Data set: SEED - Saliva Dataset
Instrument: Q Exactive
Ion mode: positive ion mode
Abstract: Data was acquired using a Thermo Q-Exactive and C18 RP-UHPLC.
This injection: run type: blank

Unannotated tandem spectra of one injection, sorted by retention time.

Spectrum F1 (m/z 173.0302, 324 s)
150.014 100
122.019 62
132.004 19
149.941 18
99.003 14
148.977 8
90.903 6
131.930 4

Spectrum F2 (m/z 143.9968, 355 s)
79.018 100
88.023 68
121.966 30
84.960 15
56.965 12
70.013 12
122.019 8
62.929 5
102.970 5
97.028 4
81.014 3
103.956 2

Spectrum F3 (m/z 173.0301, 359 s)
150.014 100
122.019 64
149.940 24
132.004 19
99.003 12
131.930 9
148.977 7
90.903 6
88.040 2

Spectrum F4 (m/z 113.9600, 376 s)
71.029 100
80.035 26
72.937 14
90.001 12
91.001 10
99.006 10
90.948 7
100.006 6
100.024 5
62.024 3
113.964 3

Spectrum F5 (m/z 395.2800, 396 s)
395.277 100
80.948 6
327.897 6
338.813 6
127.064 5
85.924 5
127.010 4

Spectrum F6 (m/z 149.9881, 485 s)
67.935 100
126.972 98
144.983 67
87.004 65
140.951 58
105.034 48
110.084 30
109.076 29
98.014 29
113.964 22
133.076 18
91.054 17
146.974 10
131.974 9
118.943 8
112.967 8
128.952 7
85.946 6
96.009 6
68.943 6
51.941 6
107.086 5
110.060 5
132.102 5
77.999 5
145.984 5
128.019 5
119.951 5

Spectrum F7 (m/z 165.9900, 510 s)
124.087 100
125.082 39
84.960 37
83.061 25
148.087 15
142.967 13
125.071 10
115.964 10
102.970 9
59.061 9
107.060 7
116.972 6
149.082 6
149.071 6
133.974 5
84.044 4
120.981 2

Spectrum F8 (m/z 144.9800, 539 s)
121.966 100
62.929 17
103.956 10
144.982 5

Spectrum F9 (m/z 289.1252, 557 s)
289.125 100
184.889 11
107.967 11
217.275 7
124.089 6
80.948 6
103.902 6

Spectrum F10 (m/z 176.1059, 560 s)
135.079 100
134.071 100
176.105 63
82.053 49
153.937 31
135.091 28
95.061 26
136.087 24
94.053 22
107.967 22
148.087 21
159.067 19
158.072 17
93.045 17
135.056 17
125.834 17
154.162 15
78.998 12
101.867 11

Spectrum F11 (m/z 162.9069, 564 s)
122.071 100
105.033 84
123.079 63
140.082 35
136.087 31
121.076 17
69.031 14
122.060 14
161.121 13
54.034 11

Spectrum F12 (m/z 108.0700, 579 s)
108.068 100
67.042 26
93.045 11
66.034 11
81.058 10
68.050 10
80.050 8
67.029 4
82.053 2
82.065 1
69.045 1
52.019 1
55.018 1

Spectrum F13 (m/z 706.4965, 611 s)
495.267 100
439.204 27
551.329 25
496.269 16
383.142 15
607.390 12
663.452 4
552.330 3
361.311 3
327.076 3
57.070 3
338.690 2
155.010 2
98.028 2

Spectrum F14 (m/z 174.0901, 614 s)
92.037 100
133.064 93
174.090 75
65.026 33
134.071 32
132.056 25
91.029 19
111.056 16
93.045 11
94.053 10
106.052 9
83.060 4
135.079 4
68.037 4
147.079 3
159.066 3
96.032 3
150.067 3
148.086 3
105.045 3
107.048 2
52.019 2
79.114 2

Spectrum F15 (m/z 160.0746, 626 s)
120.056 100
121.064 59
80.037 53
79.029 47
93.045 24
138.066 23
68.050 15
133.064 9
160.074 9
134.071 8
92.037 6
81.045 6
66.034 3
139.074 3
107.061 3
119.048 2

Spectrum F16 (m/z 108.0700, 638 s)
108.068 100
66.034 24
67.042 17
81.058 10
93.045 10
68.050 9
80.050 7
67.029 4
67.038 3
82.053 1
82.065 1
56.050 1

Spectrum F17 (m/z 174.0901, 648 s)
133.064 100
92.037 99
174.090 81
65.026 38
132.056 37
134.072 33
91.029 30
111.055 16
94.053 15
93.045 13
135.079 10
106.053 7
96.032 4
107.060 4
81.021 4
105.045 3
95.900 3

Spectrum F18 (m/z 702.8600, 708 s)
226.952 100
158.964 58
90.977 48
362.927 16
294.939 5
430.911 2

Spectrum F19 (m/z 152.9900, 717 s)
88.004 100
89.002 92
97.010 64
98.007 53
111.968 52
129.979 28
88.023 27
70.942 26
100.014 23
115.964 23
101.011 20
112.967 19
111.020 18
71.940 18
117.959 17
112.018 17
133.975 17
88.952 13
135.970 12
138.980 10
130.977 9
140.975 8
78.999 6
79.997 6
110.017 5
109.020 5
90.001 5
116.972 5

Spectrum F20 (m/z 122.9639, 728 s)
79.018 100
88.023 42
56.965 32
70.013 17
